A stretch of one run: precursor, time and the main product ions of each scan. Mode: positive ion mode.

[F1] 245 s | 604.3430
mz,intensity
89.0606,8
133.0877,15
144.0791,5
148.0067,4
166.0888,3
177.1143,7
181.0503,3
265.1131,3
267.1652,5
289.1440,3
337.1139,9
365.1420,7
437.2376,3
601.3338,9
601.8369,4
604.3429,100

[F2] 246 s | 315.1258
mz,intensity
98.9774,3
105.0349,57
106.0364,5
107.0498,2
123.0827,2
145.1043,3
149.0616,100
150.0656,6
161.1320,3

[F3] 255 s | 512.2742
mz,intensity
126.0233,100
133.1023,8
147.1182,11
159.1187,22
161.1340,16
173.1347,8
175.1141,6
185.1338,8
199.1499,11
208.0663,15
209.1344,14
213.1662,9
227.1452,8
319.2462,20
333.2253,17
337.2562,56
338.2599,10
355.2667,55
356.2695,6
462.2724,49
463.2751,7
480.2833,47

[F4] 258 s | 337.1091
mz,intensity
81.0722,4
121.0660,4
123.0803,6
131.0050,5
135.0811,4
197.0131,4
335.1876,100
337.1076,36

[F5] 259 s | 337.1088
mz,intensity
105.0375,4
109.1030,3
119.0878,2
139.0102,4
149.0983,3
151.0074,3
197.0141,3
335.1872,100
337.1096,23

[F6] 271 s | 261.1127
mz,intensity
105.0353,10
106.0390,5
112.9921,2
151.0294,2
160.9916,13
164.9875,3
165.0217,2
167.0000,2
175.0057,2
179.0024,6
180.0063,2
181.0071,2
182.9969,2
184.0077,3
189.0441,2
197.0129,14
198.0201,6
201.0040,2
207.1415,3
215.0249,14
216.0299,2
261.1125,100

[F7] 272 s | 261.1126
mz,intensity
95.0865,2
105.0359,15
106.0379,9
115.0078,2
117.0026,2
147.9814,4
160.9917,22
161.9937,3
164.9856,2
165.0252,2
173.0137,2
179.0035,16
180.0049,6
182.9953,4
184.0035,4
197.0135,24
198.0174,8
201.0051,3
215.0257,18
216.0316,8
233.0404,2
261.1122,100

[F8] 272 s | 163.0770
mz,intensity
77.0398,22
81.0350,3
95.0503,11
105.0350,100
106.0386,5

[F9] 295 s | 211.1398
mz,intensity
70.0675,11
77.0411,6
86.0990,6
95.0492,8
98.0602,10
105.0342,100
138.1275,8
147.1178,5
149.0600,46
154.0735,15

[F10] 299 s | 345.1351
mz,intensity
95.0866,6
105.0347,100
106.0392,5
121.1045,5
135.0466,15
135.1198,5
139.0094,4
145.1024,4
147.1197,4
149.0596,15
151.0782,5
153.0212,5
163.0762,51
164.0783,5
179.0708,19
211.0631,5
215.0249,4
247.0869,4
345.1399,4

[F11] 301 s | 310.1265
mz,intensity
71.0142,11
86.9912,4
95.0874,4
100.0226,16
105.0343,7
116.0176,33
118.0329,23
119.0839,4
121.1009,3
123.0811,4
131.0050,3
147.1145,4
149.0596,8
163.1113,4
165.0911,3
166.9575,100
205.1222,5

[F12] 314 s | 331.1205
mz,intensity
95.0859,2
105.0345,43
106.0366,4
119.0502,2
121.0299,47
121.1002,4
123.0812,5
137.1005,2
139.0069,4
149.0606,100
150.0634,7
165.0559,72
166.0584,7
189.0443,3
197.0815,3

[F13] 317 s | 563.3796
mz,intensity
123.0418,1
137.0593,2
149.0594,1
175.0322,2
233.0812,1
253.1089,1
261.1101,1
262.1151,1
271.1153,1
295.1117,1
329.1585,1
337.1064,5
351.2147,1
494.2915,1
561.2500,1
561.3420,6
563.3804,100

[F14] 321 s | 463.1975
mz,intensity
101.0618,3
139.0052,4
149.0579,3
157.0190,5
233.0792,12
237.0526,4
243.0856,13
261.1166,5
269.1330,4
321.1239,3
347.1115,24
348.1196,4
389.2234,5
461.2644,5
463.1969,100

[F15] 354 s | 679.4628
mz,intensity
123.0411,2
137.0582,3
151.0743,1
164.0795,1
184.0714,2
195.0974,1
197.0795,2
209.0784,2
251.1236,2
335.2198,2
337.1045,18
338.1105,2
339.1450,2
363.1179,3
365.1375,26
366.1418,6
367.1385,2
367.1732,1
383.1772,1
677.4404,3
679.4633,100

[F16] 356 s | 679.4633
mz,intensity
337.1055,62
338.1080,13
363.1206,3
365.1369,100
365.1976,2
365.2322,3
366.1417,20
367.1712,6
369.1869,2
679.4623,55

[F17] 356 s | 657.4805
mz,intensity
115.0777,4
117.0922,3
123.0409,4
137.0586,5
149.0609,5
171.1007,4
195.1014,3
209.0800,4
227.1311,5
334.0993,7
337.1051,71
338.1095,100
339.1117,97
340.1152,57
341.1156,10
341.1562,13
341.1941,11
345.2006,5
347.1850,5
371.0816,3
397.2236,6
469.2442,4

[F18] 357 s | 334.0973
mz,intensity
105.0339,57
106.0374,4
149.0600,100
150.0633,9
160.9915,11
179.0021,12
197.0127,14
215.0232,15
267.0549,2
285.0650,2

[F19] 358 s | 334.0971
mz,intensity
105.0339,54
106.0371,4
149.0599,100
150.0634,9
160.9913,9
179.0020,10
197.0123,11
215.0231,12

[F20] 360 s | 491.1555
mz,intensity
105.0339,69
106.0375,6
149.0600,99
150.0635,11
160.9917,9
179.0021,12
197.0125,13
215.0233,15
249.0446,6
267.0545,11
273.0776,3
285.0652,12
334.0970,100
335.1000,11
345.0659,6
371.0814,22
372.0846,5
389.0923,12
390.0956,3
475.1085,47
476.1115,15
477.1140,3

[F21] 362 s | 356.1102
mz,intensity
105.0338,68
106.0378,3
123.0804,3
139.0068,3
145.0171,3
147.0458,3
149.0597,100
150.0622,5
160.9909,11
163.0305,3
179.0020,13
197.0124,8
215.0234,5
267.0585,3
293.0691,3
311.0844,5

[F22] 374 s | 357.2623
mz,intensity
97.0632,4
105.0337,16
110.9746,4
123.1150,5
156.9808,5
163.0752,9
175.0310,6
213.0462,9
231.0558,11
249.0627,13
337.2053,4
355.2800,6
357.2615,100

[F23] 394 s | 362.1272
mz,intensity
77.0390,2
105.0335,100
106.0375,7
160.9896,5
163.0749,72
164.0772,4
178.9994,5
197.0109,4
215.0238,4

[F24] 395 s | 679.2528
mz,intensity
335.2179,3
337.1042,100
338.1068,20
339.1148,2
365.1356,63
366.1389,17
367.1440,2
676.4029,5
676.8995,6

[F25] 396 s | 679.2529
mz,intensity
137.0562,3
337.1045,100
338.1069,27
339.1144,4
341.1586,3
365.1357,77
366.1398,21
367.1452,3
676.4014,5
676.8984,4

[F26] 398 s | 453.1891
mz,intensity
97.0641,5
105.0339,9
123.0423,5
133.1011,4
149.0586,7
155.0712,7
163.0252,5
173.0804,4
175.0267,6
179.1050,3
197.0116,4
207.0983,3
209.0804,4
267.0538,4
331.1511,4
453.1888,100

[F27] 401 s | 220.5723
mz,intensity
77.0404,9
105.0336,100
106.0377,6
117.0014,4
147.9827,7
160.9905,43
161.9890,4
165.9902,5
179.0009,54
184.0039,16
197.0118,72
202.0131,7
202.1192,4
215.0219,58
216.0253,6

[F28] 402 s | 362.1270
mz,intensity
105.0335,100
106.0366,7
160.9905,6
163.0750,71
164.0785,6
179.0008,8
197.0123,10
215.0223,10
243.0977,2

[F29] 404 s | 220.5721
mz,intensity
77.0392,8
81.0356,4
105.0334,100
106.0376,7
147.9841,8
160.9905,47
161.9925,5
165.9940,16
179.0007,50
184.0038,10
197.0114,65
199.0454,4
202.0153,6
215.0213,65
216.0246,5

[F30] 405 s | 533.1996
mz,intensity
105.0335,83
106.0367,7
160.9912,7
163.0749,100
164.0783,12
179.0009,10
195.0878,5
197.0115,12
215.0219,11
301.1085,24
319.0491,11
362.1268,44
363.1298,6
381.1008,23
382.1037,5
399.1112,57
400.1147,13
503.1371,85
504.1400,26
505.1416,6
521.1479,32
522.1503,12

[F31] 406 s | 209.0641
mz,intensity
77.0400,14
95.0496,8
105.0337,100
106.0381,7
107.0840,5
112.9875,6
147.9816,8
150.0643,6
154.0744,7
160.9902,23
165.9927,9
179.0014,39
184.0041,16
197.0107,27
202.0129,6

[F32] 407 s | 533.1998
mz,intensity
105.0335,84
106.0369,8
160.9919,8
163.0753,100
164.0776,12
179.0004,13
195.0886,8
197.0117,13
215.0223,13
301.1079,14
319.0509,6
362.1259,48
365.1334,8
381.0987,21
382.1046,6
399.1101,55
400.1151,15
503.1357,75
504.1377,29
505.1381,5
521.1471,27
522.1498,10

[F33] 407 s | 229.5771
mz,intensity
71.9537,5
77.0377,5
81.0694,5
105.0334,98
106.0358,8
115.0062,5
117.0014,7
147.9838,13
160.9907,56
165.9938,20
179.0008,67
180.0052,6
184.0032,10
197.0118,100
215.0222,98
216.0244,7
217.0242,6

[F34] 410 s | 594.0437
mz,intensity
73.0303,14
85.1025,15
87.0456,16
89.0614,63
102.0686,17
121.0657,41
124.0811,16
133.0870,100
134.0928,14
144.0790,36
147.0824,22
165.0932,21
166.0932,16
177.1147,38
221.1408,19
247.2092,45
291.2338,28
363.1821,21
365.1407,90
407.2102,60
451.2380,45
495.2651,31

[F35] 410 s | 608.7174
mz,intensity
89.0614,72
102.0688,24
121.0669,39
124.0829,21
133.0874,97
144.0784,27
165.0945,25
166.0931,23
177.1138,55
221.1431,15
247.2074,48
291.2357,37
363.1833,29
365.1413,100
366.1406,18
407.2088,48
408.2137,16
451.2363,50
495.2628,28
539.2905,16
605.4319,32
606.4344,16

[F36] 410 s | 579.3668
mz,intensity
73.0301,16
89.0610,67
102.0695,18
121.0667,53
124.0829,18
133.0879,100
144.0790,37
147.0835,29
165.0927,23
166.0931,15
177.1147,64
247.2089,54
251.0823,19
291.2360,29
363.1821,16
365.1418,45
366.1461,16
407.2095,33
408.2139,20
451.2368,39
495.2626,39
569.3187,15

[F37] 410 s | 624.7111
mz,intensity
365.1412,3
393.9763,3
413.9821,2
455.9955,3
476.0003,3
477.9965,6
540.0142,12
558.0241,4
622.0375,100
623.0400,19
624.7059,5

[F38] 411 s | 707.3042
mz,intensity
133.0896,2
365.1470,100
366.1501,24
367.1534,3
705.4423,26

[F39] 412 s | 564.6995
mz,intensity
73.0319,20
85.1046,20
89.0624,80
102.0704,21
121.0683,52
133.0893,100
144.0799,30
147.0851,26
166.0962,27
177.1167,57
233.0770,21
247.2130,75
251.0862,20
291.2396,27
365.1484,32
407.2161,72
451.2430,58
495.2739,44
561.4127,61
561.5035,33
562.4240,32
562.5053,28

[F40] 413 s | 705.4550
mz,intensity
89.0633,6
102.0716,2
121.0691,4
133.0903,11
144.0811,2
147.0857,2
163.0811,2
165.0969,2
166.0965,2
177.1181,5
247.2148,6
291.2417,5
365.1490,71
366.1523,15
367.1540,2
407.2195,3
451.2461,3
495.2757,2
702.4369,6
702.9409,6
703.4443,2
705.4468,100

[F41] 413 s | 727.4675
mz,intensity
89.0630,5
102.0712,1
121.0689,3
124.0847,1
133.0904,10
144.0817,2
147.0853,2
149.1000,1
165.0968,2
166.0957,3
177.1179,5
188.1096,1
221.1465,1
247.2140,6
291.2421,4
407.2185,2
451.2459,3
495.2735,2
724.4528,7
724.9546,6
725.4574,3
727.4606,100

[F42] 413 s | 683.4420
mz,intensity
89.0629,6
102.0709,1
121.0691,3
124.0848,2
133.0904,11
144.0815,3
147.0856,2
165.0960,2
166.0948,2
177.1178,5
247.2139,6
248.2167,1
291.2420,4
365.1490,3
366.1512,3
407.2177,2
451.2460,3
495.2760,2
680.4240,8
680.9268,6
681.4272,3
683.4326,100

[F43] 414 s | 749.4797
mz,intensity
89.0630,5
121.0693,2
124.0851,2
133.0905,9
144.0815,3
147.0849,1
155.1037,1
165.0959,2
166.0954,3
177.1182,5
188.1099,2
221.1478,1
247.2148,5
291.2419,4
363.1909,1
407.2192,2
451.2468,3
495.2737,2
746.4647,6
746.9703,5
747.4757,2
749.4743,100

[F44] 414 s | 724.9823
mz,intensity
85.1048,11
87.0469,14
89.0635,52
102.0709,13
121.0690,30
124.0854,13
131.0760,13
133.0900,100
144.0814,27
147.0851,14
149.1006,12
165.0968,16
166.0956,23
177.1179,48
188.1090,11
247.2144,58
248.2184,13
291.2421,48
365.1487,25
407.2185,23
451.2465,27
495.2732,21

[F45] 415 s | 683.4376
mz,intensity
89.0633,6
121.0695,3
124.0850,1
133.0906,8
144.0822,2
147.0854,2
149.1010,1
165.0956,2
166.0962,2
177.1186,4
188.1085,1
247.2144,5
291.2418,4
365.1489,3
366.1523,2
407.2186,2
451.2453,3
495.2731,2
680.4230,7
680.9271,6
681.4302,3
683.4334,100

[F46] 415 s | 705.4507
mz,intensity
89.0634,5
121.0695,3
124.0848,1
133.0907,9
144.0824,2
165.0961,2
166.0956,2
177.1189,5
188.1096,1
221.1472,1
247.2146,5
291.2422,4
365.1495,27
366.1524,6
407.2180,3
451.2472,3
495.2752,2
702.4378,6
702.9409,5
703.4393,3
703.9453,1
705.4474,100

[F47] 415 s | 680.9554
mz,intensity
89.0633,32
102.0716,11
121.0690,22
124.0857,11
133.0906,63
144.0817,12
147.0857,13
155.1043,7
165.0970,8
166.0960,11
177.1187,37
188.1089,10
221.1447,9
247.2145,39
291.2427,34
337.1173,33
363.1918,8
365.1493,100
366.1523,23
407.2181,13
451.2469,18
495.2730,13

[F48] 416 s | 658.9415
mz,intensity
87.0483,10
89.0632,61
102.0719,14
121.0695,41
124.0849,14
133.0907,100
144.0820,27
147.0857,19
149.1004,12
163.1180,10
165.0971,16
166.0959,26
177.1178,53
188.1086,9
247.2152,58
291.2414,44
292.2457,11
363.1909,11
365.1467,16
407.2196,24
451.2475,26
495.2717,16

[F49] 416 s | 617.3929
mz,intensity
89.0629,5
121.0689,4
133.0902,7
147.0852,2
166.0956,2
177.1177,4
247.2132,5
291.2417,3
393.9828,3
407.2178,3
413.9911,2
451.2447,3
456.0011,2
476.0096,3
478.0039,4
495.2747,2
540.0223,11
558.0364,4
614.3806,11
614.8818,8
615.3840,4
617.3894,100

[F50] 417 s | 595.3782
mz,intensity
85.1050,1
89.0627,5
102.0706,1
121.0686,5
124.0852,1
133.0906,7
144.0818,2
147.0851,2
165.0957,2
166.0959,1
177.1176,4
247.2140,4
291.2407,2
407.2173,3
451.2448,3
495.2724,2
592.3656,11
592.8677,8
593.3682,4
593.6935,1
593.8726,1
595.3748,100

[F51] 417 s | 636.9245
mz,intensity
85.1035,13
87.0478,11
89.0628,41
121.0690,35
133.0901,100
144.0807,14
147.0846,19
165.0963,15
166.0952,29
177.1182,50
210.1223,11
221.1442,12
247.2144,58
248.2163,13
291.2408,34
337.1151,16
363.1909,15
365.1520,15
407.2177,26
451.2449,34
495.2724,15
633.4400,11

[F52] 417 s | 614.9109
mz,intensity
80.0578,10
87.0483,18
89.0631,60
102.0711,15
121.0686,51
124.0834,22
133.0908,100
144.0812,28
147.0852,24
165.0952,18
166.0944,21
177.1180,38
188.1090,11
221.1456,12
247.2131,58
248.2179,15
291.2411,36
337.1132,15
407.2175,28
451.2425,23
495.2743,15
539.3019,16

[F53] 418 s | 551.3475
mz,intensity
71.0895,2
85.1039,2
87.0458,1
89.0624,6
121.0683,7
133.0897,8
144.0806,2
147.0838,4
149.1013,2
165.0972,2
166.0960,2
177.1172,5
247.2120,7
291.2412,2
407.2149,3
451.2440,4
495.2702,3
548.3375,17
548.8395,12
549.3378,7
549.6644,2
551.3458,100

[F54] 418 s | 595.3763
mz,intensity
89.0622,5
121.0681,4
124.0841,2
133.0897,7
144.0826,2
147.0864,1
165.0958,1
166.0950,2
177.1168,4
247.2129,5
248.2179,1
291.2408,3
337.1138,2
365.1472,2
407.2181,3
451.2451,3
495.2719,2
592.3650,12
592.8661,9
593.3661,4
593.8688,2
595.3738,100

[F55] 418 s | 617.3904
mz,intensity
89.0625,5
121.0676,6
133.0894,8
165.0951,3
177.1176,3
247.2123,5
291.2401,4
319.2327,5
331.9633,4
337.1164,3
393.9821,7
407.2157,3
413.9884,5
455.9992,5
476.0086,7
478.0042,11
540.0221,27
558.0329,12
614.3800,11
614.8822,8
615.3851,5
617.3870,100

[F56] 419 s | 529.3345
mz,intensity
89.0629,7
121.0678,9
133.0893,9
144.0791,2
147.0846,2
163.1166,2
165.0941,3
177.1187,3
189.0496,2
233.0812,3
247.2120,6
251.0878,2
287.1543,2
291.2398,2
331.1835,2
407.2160,4
451.2424,5
495.2705,2
526.3250,19
526.8251,13
527.3245,7
529.3323,100

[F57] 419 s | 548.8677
mz,intensity
89.0635,59
105.0368,31
121.0685,100
123.0842,18
133.0898,98
149.0638,39
163.0804,62
164.0850,26
165.0952,34
166.0952,21
177.1180,41
189.0485,17
247.2131,71
291.2427,24
337.1207,19
363.1909,20
365.1547,21
407.2163,51
451.2450,49
452.2462,19
495.2700,44
546.3809,37

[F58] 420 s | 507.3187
mz,intensity
71.0878,4
87.0465,4
89.0621,9
121.0678,10
123.0456,4
123.0838,4
133.0930,7
134.0943,4
147.0868,6
149.0643,11
161.0685,4
177.1178,5
209.0826,5
233.0785,5
247.2114,7
407.2152,4
451.2499,5
495.2675,6
504.3088,21
504.8078,18
505.3144,13
507.3198,100

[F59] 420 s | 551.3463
mz,intensity
85.1046,3
89.0626,9
102.0724,3
121.0682,8
123.0468,2
133.0900,9
135.0834,3
144.0809,4
177.1174,6
233.0801,2
247.2117,6
248.2178,3
251.0867,4
277.1029,3
363.1874,3
407.2156,7
451.2431,4
548.3367,16
548.8380,11
549.3378,8
549.6670,2
551.3486,100

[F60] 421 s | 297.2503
mz,intensity
67.0565,4
69.0722,4
79.0572,4
81.0717,16
83.0886,7
93.0730,12
95.0876,22
97.0672,4
107.0878,8
109.1038,13
121.1050,12
123.1204,4
135.1200,17
141.1292,5
149.0996,5
153.1311,13
163.1154,5
169.1277,8
169.1629,28
183.1426,100
184.1458,8
251.2424,11

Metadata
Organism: Homo sapiens
MS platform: maXis
Preparation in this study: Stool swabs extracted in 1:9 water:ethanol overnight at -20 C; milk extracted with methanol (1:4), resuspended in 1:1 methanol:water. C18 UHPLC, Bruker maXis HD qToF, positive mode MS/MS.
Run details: clinical group: preterm infant; method: C18 RP-UHPLC, positive mode, Bruker maXis; material: infant stool
Study: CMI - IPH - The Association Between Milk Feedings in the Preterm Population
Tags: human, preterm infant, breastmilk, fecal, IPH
